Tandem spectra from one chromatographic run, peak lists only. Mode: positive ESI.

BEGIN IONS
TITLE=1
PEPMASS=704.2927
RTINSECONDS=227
210.1287 5
258.1132 12
326.1751 15
378.1166 5
379.1239 4
588.2459 4
636.2300 68
637.2329 26
638.2356 5
704.2927 100
END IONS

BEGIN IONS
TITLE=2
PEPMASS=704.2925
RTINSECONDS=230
210.1274 7
258.1127 12
326.1772 15
377.1067 6
479.2455 9
634.2236 9
635.2485 11
636.2281 64
637.2371 22
704.2936 100
END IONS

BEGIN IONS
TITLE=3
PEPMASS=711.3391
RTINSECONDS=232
185.1084 18
411.2196 10
479.2442 11
637.2659 11
639.2805 100
640.2863 36
641.2955 14
648.2304 43
709.3155 10
711.3399 38
END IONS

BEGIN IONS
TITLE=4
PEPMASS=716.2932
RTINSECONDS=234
210.1297 7
258.1129 15
326.1744 15
392.1340 8
576.2437 7
648.2336 10
650.2458 100
651.2493 34
652.2519 7
716.2969 8
END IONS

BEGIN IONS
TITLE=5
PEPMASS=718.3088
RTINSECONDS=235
210.1284 4
258.1129 10
326.1768 12
392.1334 6
393.1407 3
602.2648 4
650.2465 61
651.2502 21
652.2480 4
718.3096 100
END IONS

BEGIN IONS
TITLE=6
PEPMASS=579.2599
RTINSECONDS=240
159.0922 81
201.1026 100
202.1074 14
307.1092 85
308.1107 16
370.1801 31
371.1861 28
507.2027 55
508.2071 20
579.2551 43
END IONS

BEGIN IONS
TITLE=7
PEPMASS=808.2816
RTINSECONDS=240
258.1122 18
326.1753 25
479.2428 16
604.2054 34
605.2092 10
672.2670 48
673.2714 21
740.2203 56
741.2248 26
808.2827 100
END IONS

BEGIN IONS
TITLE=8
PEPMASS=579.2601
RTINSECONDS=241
159.0922 69
201.1030 100
307.1088 93
308.1116 16
311.1432 17
370.1800 30
371.1858 29
507.2030 50
508.2068 17
579.2629 37
END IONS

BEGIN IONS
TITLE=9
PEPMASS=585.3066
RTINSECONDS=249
159.0918 7
185.1072 7
201.1037 10
287.1397 11
291.1136 7
341.1536 8
513.2493 100
514.2521 31
527.2654 12
585.3067 29
END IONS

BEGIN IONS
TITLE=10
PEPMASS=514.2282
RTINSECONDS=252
159.0922 46
201.1036 34
242.0748 24
385.2013 18
414.2502 19
442.1717 100
443.1743 27
443.2451 30
496.2161 36
514.2296 28
END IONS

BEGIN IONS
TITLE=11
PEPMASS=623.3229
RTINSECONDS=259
159.0915 18
253.1342 8
299.1407 18
449.2350 10
540.0056 14
551.2665 100
552.2692 37
553.2739 7
565.2811 8
623.3235 38
END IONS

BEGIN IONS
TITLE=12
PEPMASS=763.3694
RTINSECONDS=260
185.1080 21
395.1604 8
463.2497 15
518.2153 13
597.2731 33
598.2790 10
691.3162 100
692.3173 42
693.3173 12
763.3702 98
END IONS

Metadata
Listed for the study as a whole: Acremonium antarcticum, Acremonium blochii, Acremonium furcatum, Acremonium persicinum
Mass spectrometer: impact HD
Preparation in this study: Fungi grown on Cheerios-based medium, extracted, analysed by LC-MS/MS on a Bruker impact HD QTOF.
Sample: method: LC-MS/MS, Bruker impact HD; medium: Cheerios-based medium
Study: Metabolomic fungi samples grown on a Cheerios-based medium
